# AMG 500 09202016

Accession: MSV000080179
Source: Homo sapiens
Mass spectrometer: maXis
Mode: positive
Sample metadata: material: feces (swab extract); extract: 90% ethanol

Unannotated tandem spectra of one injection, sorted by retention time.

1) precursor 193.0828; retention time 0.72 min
'117.0619' '29'
'128.0471' '12'
'134.0618' '38'
'141.9562' '31'
'146.0587' '28'
'149.0859' '20'
'150.0934' '21'
'154.9072' '18'
'168.9520' '19'
'169.9613' '25'
'175.1027' '28'
'184.1276' '25'
'187.8856' '18'
'193.0818' '100'

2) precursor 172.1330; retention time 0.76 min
'84.0833' '14'
'84.9617' '21'
'98.0993' '8'
'102.0098' '7'
'104.0072' '7'
'109.0985' '8'
'145.9707' '6'
'148.9753' '8'
'149.9423' '6'
'150.0113' '6'
'153.1292' '6'
'160.0650' '6'
'162.0062' '6'
'172.1311' '100'

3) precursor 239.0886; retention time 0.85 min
'81.0704' '11'
'89.0605' '7'
'107.0836' '11'
'128.9626' '11'
'136.9557' '5'
'170.9307' '9'
'214.9175' '10'
'239.0869' '100'

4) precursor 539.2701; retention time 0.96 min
'104.0408' '2'
'182.0949' '3'
'237.0662' '3'
'246.9197' '2'
'321.1377' '2'
'321.1978' '2'
'342.8993' '2'
'350.1874' '2'
'456.2820' '2'
'481.2637' '21'
'482.2632' '5'
'483.2769' '3'
'527.5151' '2'
'539.2679' '100'

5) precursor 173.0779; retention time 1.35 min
'84.9615' '24'
'116.0052' '32'
'117.0035' '41'
'122.0079' '24'
'136.0731' '27'
'136.9302' '25'
'143.9933' '29'
'144.8425' '29'
'145.0759' '100'
'147.0676' '30'
'148.9788' '66'
'150.0139' '40'
'155.9755' '26'
'173.0798' '56'

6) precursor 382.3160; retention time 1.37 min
'79.0556' '5'
'151.9967' '4'
'156.1396' '45'
'183.1488' '100'
'184.1530' '14'
'193.0337' '4'
'199.1321' '10'
'203.0220' '4'
'264.9126' '3'
'293.1895' '12'
'331.2156' '3'
'335.0497' '4'
'358.9708' '4'
'367.2422' '4'

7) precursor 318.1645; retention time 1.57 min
'122.0414' '13'
'141.0674' '13'
'182.0768' '13'
'209.0565' '13'
'225.0969' '12'
'227.1293' '10'
'235.0446' '10'
'258.1630' '13'
'266.1182' '11'
'278.0128' '12'
'278.1031' '12'
'295.8859' '12'
'307.9291' '11'
'318.1672' '100'

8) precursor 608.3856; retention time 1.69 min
'89.0593' '49'
'133.0859' '95'
'177.1104' '66'
'237.1342' '18'
'243.0510' '16'
'251.0033' '15'
'265.1643' '30'
'284.0566' '17'
'339.2391' '16'
'484.1610' '15'
'538.6143' '19'
'591.3629' '100'
'592.3600' '20'
'608.3785' '70'

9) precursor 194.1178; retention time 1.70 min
'109.9592' '11'
'132.9179' '8'
'135.0443' '62'
'148.0686' '9'
'149.0247' '11'
'149.0552' '8'
'150.9001' '5'
'170.9502' '8'
'180.9475' '12'
'194.1159' '100'

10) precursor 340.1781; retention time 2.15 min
'90.0619' '4'
'102.0701' '7'
'103.0713' '3'
'133.0867' '11'
'210.1119' '6'
'214.1123' '3'
'293.2747' '2'
'296.1614' '3'
'297.0551' '3'
'302.0253' '3'
'311.0496' '3'
'338.1323' '2'
'338.1746' '8'
'340.1784' '100'

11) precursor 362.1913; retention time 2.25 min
'80.0553' '4'
'89.0581' '5'
'110.1023' '3'
'128.0415' '3'
'133.0845' '7'
'177.1122' '8'
'189.8889' '3'
'207.0521' '3'
'259.0906' '4'
'276.1557' '4'
'319.1000' '3'
'360.1327' '5'
'360.1920' '3'
'362.1927' '100'

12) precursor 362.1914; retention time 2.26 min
'89.0598' '9'
'133.0873' '4'
'144.0831' '2'
'149.0813' '2'
'166.0891' '3'
'177.1095' '4'
'183.0998' '2'
'205.1247' '2'
'206.9969' '2'
'273.1023' '2'
'359.6897' '2'
'360.1837' '6'
'360.2405' '2'
'362.1914' '100'

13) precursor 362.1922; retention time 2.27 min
'80.0539' '5'
'89.0608' '21'
'103.0387' '4'
'121.0641' '3'
'127.0176' '4'
'133.0850' '7'
'144.0793' '10'
'163.0212' '4'
'210.1127' '4'
'280.8737' '4'
'335.9974' '5'
'337.6796' '6'
'360.1892' '6'
'362.1935' '100'

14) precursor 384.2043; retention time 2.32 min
'89.0611' '16'
'117.0881' '2'
'133.0834' '8'
'144.0752' '6'
'166.0901' '3'
'173.0792' '2'
'188.0996' '2'
'198.0045' '2'
'201.1211' '2'
'210.1163' '3'
'269.1392' '2'
'382.0740' '2'
'382.1966' '6'
'384.2048' '100'

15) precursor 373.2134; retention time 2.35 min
'89.0597' '100'
'111.0464' '7'
'131.0802' '7'
'133.0882' '31'
'135.0885' '9'
'144.0755' '7'
'147.0607' '8'
'166.0874' '24'
'177.1140' '48'
'237.1422' '8'
'265.1633' '9'
'329.1940' '8'
'347.6891' '8'
'371.2476' '8'

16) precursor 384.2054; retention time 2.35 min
'89.0592' '13'
'102.0669' '5'
'111.0744' '4'
'133.0851' '19'
'144.0771' '6'
'146.0944' '4'
'155.0736' '4'
'166.0854' '4'
'177.1105' '8'
'188.1059' '4'
'341.2297' '4'
'375.2079' '3'
'381.6994' '7'
'384.2027' '100'

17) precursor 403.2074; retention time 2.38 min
'80.0530' '21'
'89.0602' '92'
'103.0374' '18'
'133.0882' '41'
'151.0688' '21'
'155.0988' '30'
'163.0281' '19'
'165.0307' '16'
'166.0894' '37'
'177.1130' '62'
'188.1020' '18'
'225.0604' '19'
'251.0790' '18'
'403.2072' '100'

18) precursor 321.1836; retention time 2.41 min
'153.0667' '7'
'155.0402' '6'
'178.0816' '6'
'179.0636' '11'
'180.0840' '9'
'190.0645' '27'
'201.1565' '6'
'206.0819' '11'
'207.0905' '100'
'208.0951' '12'
'217.0993' '9'
'304.1178' '10'
'305.1280' '6'
'319.1700' '6'

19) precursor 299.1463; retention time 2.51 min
'127.9860' '15'
'135.1175' '10'
'168.0774' '11'
'169.1645' '11'
'204.0309' '12'
'246.1310' '11'
'252.0992' '14'
'254.1157' '12'
'257.0940' '13'
'277.0367' '12'
'279.1913' '12'
'297.1254' '10'
'297.2509' '14'
'299.1475' '100'

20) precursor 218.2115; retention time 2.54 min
'105.0336' '8'
'106.0879' '11'
'129.0707' '7'
'156.1729' '14'
'194.9458' '7'
'202.9612' '5'
'216.1943' '7'
'218.2133' '100'

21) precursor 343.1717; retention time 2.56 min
'103.0530' '3'
'123.0430' '3'
'127.0767' '4'
'135.1222' '4'
'159.1115' '3'
'174.1268' '3'
'232.1058' '4'
'254.0896' '3'
'285.1318' '3'
'303.1037' '4'
'331.2188' '3'
'337.2166' '4'
'341.1527' '11'
'343.1725' '100'

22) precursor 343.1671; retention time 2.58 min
'84.9591' '4'
'136.0381' '4'
'147.1016' '5'
'149.0241' '4'
'167.1031' '4'
'168.0433' '4'
'190.0766' '4'
'199.0850' '5'
'227.1779' '7'
'241.0805' '4'
'281.1335' '6'
'341.1584' '19'
'341.2017' '4'
'343.1685' '100'

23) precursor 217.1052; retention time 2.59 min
'92.9010' '5'
'98.1042' '6'
'156.1762' '8'
'191.0426' '7'
'199.0450' '8'
'217.1040' '100'

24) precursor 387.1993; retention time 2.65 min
'129.0521' '12'
'131.0845' '33'
'135.1041' '14'
'166.0883' '12'
'167.0743' '12'
'193.0398' '12'
'201.1770' '18'
'223.0970' '13'
'249.0939' '14'
'271.1236' '15'
'384.7171' '13'
'385.1881' '18'
'385.3441' '12'
'387.1956' '100'

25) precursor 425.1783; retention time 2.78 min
'105.0709' '18'
'133.0863' '27'
'144.0789' '11'
'162.0560' '12'
'204.1124' '11'
'223.1216' '15'
'240.1138' '12'
'285.2061' '11'
'365.1515' '14'
'367.2299' '18'
'387.3621' '13'
'392.2315' '13'
'423.2392' '17'
'425.1801' '100'

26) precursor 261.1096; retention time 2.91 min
'88.0363' '56'
'116.0698' '62'
'120.0918' '65'
'127.0277' '58'
'133.0332' '62'
'135.0771' '45'
'156.0434' '64'
'162.1093' '49'
'174.0917' '67'
'200.0996' '35'
'215.0452' '40'
'216.0953' '100'
'218.1773' '22'

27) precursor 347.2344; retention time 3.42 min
'130.0635' '22'
'149.0711' '12'
'158.0593' '7'
'170.0994' '9'
'175.0868' '18'
'185.0683' '8'
'221.0941' '13'
'242.1085' '9'
'285.2020' '19'
'286.2111' '8'
'300.2608' '9'
'329.2281' '9'
'345.2142' '26'
'347.2318' '100'

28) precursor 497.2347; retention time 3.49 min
'80.0567' '4'
'89.0585' '5'
'91.0533' '5'
'109.1029' '5'
'117.0683' '5'
'175.1495' '12'
'199.1471' '7'
'257.1453' '4'
'377.1870' '7'
'435.2391' '17'
'436.2369' '7'
'437.2161' '16'
'495.2570' '79'
'497.2358' '100'

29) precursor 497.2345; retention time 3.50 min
'91.0558' '6'
'105.0689' '5'
'119.0879' '7'
'121.0649' '4'
'125.0989' '4'
'175.1479' '9'
'215.1829' '4'
'375.2111' '4'
'377.1963' '5'
'435.2397' '13'
'436.2378' '5'
'437.2163' '16'
'495.2569' '87'
'497.2350' '100'

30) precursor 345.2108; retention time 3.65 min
'116.9918' '9'
'121.0641' '100'
'121.0997' '9'
'122.0669' '16'
'147.0834' '12'
'149.0940' '10'
'151.1144' '9'
'162.1367' '8'
'223.1147' '8'
'269.1889' '25'
'297.2237' '19'
'307.2062' '7'
'326.2201' '7'
'327.2043' '8'

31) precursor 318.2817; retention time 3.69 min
'80.0496' '11'
'83.0844' '2'
'86.0950' '3'
'88.0745' '3'
'95.0844' '3'
'97.1048' '3'
'115.0406' '4'
'179.1438' '3'
'209.0645' '2'
'222.9499' '6'
'256.2611' '12'
'257.1909' '2'
'294.9541' '2'
'318.2810' '100'

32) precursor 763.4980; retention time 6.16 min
'89.0593' '2'
'311.2874' '2'
'357.2717' '2'
'703.4814' '3'
'759.4661' '2'
'761.5027' '100'
'763.4990' '99'

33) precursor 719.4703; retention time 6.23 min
'184.0765' '2'
'275.1158' '4'
'659.4649' '3'
'717.4762' '100'
'719.4721' '90'

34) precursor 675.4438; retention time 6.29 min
'87.0429' '1'
'93.0688' '2'
'293.2620' '1'
'311.2945' '2'
'312.2920' '1'
'363.1608' '2'
'508.5201' '2'
'615.4427' '4'
'616.4493' '2'
'673.4490' '62'
'675.4444' '100'

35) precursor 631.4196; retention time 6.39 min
'80.0556' '2'
'117.0942' '3'
'131.0779' '2'
'147.1149' '3'
'161.1358' '2'
'191.0052' '2'
'192.1357' '2'
'284.1453' '3'
'568.4037' '3'
'569.4051' '2'
'629.2448' '2'
'629.2981' '2'
'629.4255' '76'
'631.4214' '100'

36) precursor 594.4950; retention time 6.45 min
'87.0436' '3'
'89.0577' '3'
'123.1193' '3'
'133.0885' '5'
'177.1095' '3'
'311.2937' '100'
'312.2963' '27'
'313.2760' '2'
'355.3287' '2'
'432.2002' '3'
'533.2599' '4'
'549.4420' '7'
'577.5139' '3'
'594.4960' '55'

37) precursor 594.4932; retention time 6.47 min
'133.0824' '2'
'310.2513' '2'
'311.2928' '100'
'312.2965' '30'
'313.2701' '2'
'313.3002' '3'
'549.4333' '14'
'550.4431' '4'
'591.3852' '2'
'592.3889' '2'
'594.4934' '90'

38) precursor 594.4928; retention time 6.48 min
'133.0849' '4'
'203.1267' '2'
'279.2317' '2'
'311.2943' '100'
'312.2969' '17'
'313.2824' '3'
'339.2895' '6'
'549.4402' '9'
'550.4385' '4'
'577.5066' '2'
'591.3895' '5'
'592.3981' '3'
'594.4948' '66'

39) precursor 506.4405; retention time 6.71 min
'89.0606' '7'
'95.0830' '10'
'109.0958' '6'
'184.0659' '6'
'230.0796' '7'
'267.1964' '6'
'267.2413' '6'
'283.2532' '8'
'299.2763' '7'
'311.2950' '100'
'312.2950' '26'
'462.3846' '8'
'503.3706' '6'
'506.4459' '19'

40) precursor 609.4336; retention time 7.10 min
'93.0696' '4'
'121.0993' '4'
'164.1090' '3'
'277.1618' '3'
'311.2972' '9'
'322.1642' '18'
'323.1676' '3'
'434.2874' '5'
'435.2982' '5'
'461.3855' '3'
'547.3976' '4'
'606.4381' '17'
'607.4194' '34'
'609.4340' '100'

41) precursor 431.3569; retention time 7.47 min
'98.9833' '100'
'137.0579' '15'
'165.0559' '8'
'167.0716' '22'
'189.0864' '7'
'191.1026' '7'
'235.1296' '10'
'311.2951' '42'
'312.3026' '6'
'385.3471' '8'
'413.3449' '13'
'414.3605' '6'
'429.3687' '10'
'431.3535' '46'

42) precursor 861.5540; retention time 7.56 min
'149.0588' '21'
'163.1117' '100'
'164.1143' '17'
'219.1731' '25'
'415.1758' '42'
'429.3690' '22'
'471.2366' '54'
'472.2424' '10'
'527.2991' '54'
'528.3014' '11'
'581.2339' '25'
'619.2819' '10'
'637.3019' '24'
'675.3527' '13'

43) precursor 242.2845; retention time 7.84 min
'242.2515' '26'
'242.2836' '100'
'242.4324' '5'

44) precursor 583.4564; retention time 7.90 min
'81.0727' '3'
'119.0821' '4'
'123.1185' '3'
'135.0797' '4'
'280.2691' '3'
'299.1725' '3'
'311.3113' '3'
'381.3065' '3'
'414.3156' '3'
'563.5381' '3'
'580.5190' '3'
'580.5550' '4'
'581.4633' '4'
'583.4553' '100'

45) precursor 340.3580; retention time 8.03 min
'100.1185' '7'
'102.0925' '8'
'107.0777' '6'
'128.0668' '8'
'128.1109' '8'
'171.0858' '7'
'187.1109' '8'
'197.1329' '7'
'206.1960' '9'
'225.1560' '7'
'226.2128' '6'
'240.2311' '8'
'338.3382' '17'
'340.3535' '100'

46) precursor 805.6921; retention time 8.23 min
'283.2634' '100'
'284.2661' '16'
'285.2682' '2'
'311.2949' '84'
'312.2981' '22'
'801.5892' '3'
'802.5826' '3'
'805.6994' '14'

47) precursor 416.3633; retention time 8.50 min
'123.0773' '13'
'135.0774' '9'
'145.1003' '4'
'150.0678' '8'
'151.0754' '100'
'152.0823' '13'
'159.0856' '5'
'159.1178' '3'
'177.0936' '5'
'187.1239' '4'
'191.1098' '13'
'205.1171' '7'
'234.9886' '3'
'416.3642' '54'

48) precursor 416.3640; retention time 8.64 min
'85.1045' '2'
'122.0712' '3'
'123.0807' '12'
'135.0806' '5'
'150.0682' '9'
'151.0758' '84'
'152.0782' '17'
'162.0666' '2'
'177.0894' '9'
'191.1062' '17'
'192.1099' '3'
'205.1220' '8'
'414.3822' '3'
'416.3623' '100'

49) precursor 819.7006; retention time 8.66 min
'97.0648' '11'
'98.9843' '86'
'109.0646' '13'
'116.9945' '5'
'163.1110' '3'
'267.1730' '13'
'283.2586' '3'
'311.2937' '8'
'367.3333' '6'
'385.3468' '100'
'386.3488' '35'
'387.3529' '6'
'435.3601' '24'
'436.3637' '3'

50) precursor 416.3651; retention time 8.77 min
'122.0721' '2'
'123.0806' '6'
'135.0807' '2'
'150.0674' '9'
'151.0755' '65'
'152.0798' '8'
'163.1127' '1'
'164.0836' '2'
'177.0902' '7'
'191.1064' '15'
'192.1100' '2'
'205.1225' '5'
'219.1371' '1'
'416.3653' '100'

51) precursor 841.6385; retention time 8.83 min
'117.0889' '1'
'227.1978' '1'
'255.2315' '5'
'256.2354' '2'
'257.2349' '1'
'283.2627' '4'
'284.2674' '3'
'285.2672' '1'
'311.2942' '1'
'837.6844' '5'
'838.6889' '2'
'839.6845' '1'
'841.6379' '100'

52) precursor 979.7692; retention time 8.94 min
'255.2320' '18'
'256.2343' '3'
'283.2629' '100'
'284.2660' '15'
'311.2944' '19'
'312.2974' '3'

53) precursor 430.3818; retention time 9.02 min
'98.9827' '10'
'119.0840' '6'
'121.0618' '7'
'137.0946' '8'
'147.0824' '6'
'149.0960' '12'
'151.0774' '11'
'163.1112' '8'
'164.0852' '24'
'165.0907' '100'
'166.0914' '9'
'167.0684' '18'
'175.0746' '7'
'430.3794' '80'

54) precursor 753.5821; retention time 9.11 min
'133.0985' '1'
'149.1345' '1'
'189.1617' '1'
'206.2040' '1'
'255.2317' '1'
'283.2590' '2'
'284.2585' '1'
'313.2776' '1'
'497.3356' '1'
'749.6287' '3'
'750.6273' '8'
'750.7157' '1'
'751.6146' '1'
'753.5837' '100'

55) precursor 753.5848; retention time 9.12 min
'119.0847' '1'
'135.1158' '1'
'166.1004' '1'
'219.2174' '1'
'256.2362' '1'
'283.2645' '2'
'469.3192' '1'
'497.3393' '1'
'670.6617' '1'
'749.5499' '1'
'749.6265' '2'
'750.6334' '4'
'751.6503' '1'
'753.5835' '100'

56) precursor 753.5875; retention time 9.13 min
'109.1019' '1'
'119.0867' '1'
'165.0951' '1'
'255.2320' '1'
'256.2361' '1'
'273.2567' '1'
'283.2602' '1'
'284.2692' '1'
'525.3735' '1'
'749.6296' '3'
'750.6250' '4'
'750.6987' '1'
'751.6341' '1'
'753.5861' '100'

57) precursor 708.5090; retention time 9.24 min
'327.0749' '24'
'328.0822' '9'
'383.1399' '25'
'384.1418' '10'
'439.2013' '50'
'440.2108' '9'
'495.2673' '92'
'496.2686' '25'
'551.3243' '17'
'552.3336' '15'
'607.3880' '19'
'663.4528' '100'
'664.4583' '49'
'665.4625' '17'

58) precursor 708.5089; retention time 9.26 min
'184.0733' '9'
'283.2627' '10'
'327.0767' '22'
'383.1372' '17'
'384.1425' '12'
'439.2078' '29'
'495.2641' '72'
'496.2665' '21'
'551.3231' '26'
'607.3946' '12'
'663.4556' '100'
'664.4555' '28'
'665.4366' '12'
'708.5171' '19'

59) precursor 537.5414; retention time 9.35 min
'121.1002' '4'
'147.1214' '3'
'281.2953' '29'
'282.2797' '100'
'283.2863' '17'
'284.2845' '2'
'299.3046' '30'
'300.3041' '5'
'537.5374' '34'

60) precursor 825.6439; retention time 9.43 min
'256.0814' '1'
'283.2657' '3'
'284.2664' '3'
'285.2692' '1'
'569.4016' '1'
'821.6919' '1'
'822.6788' '1'
'825.6440' '100'
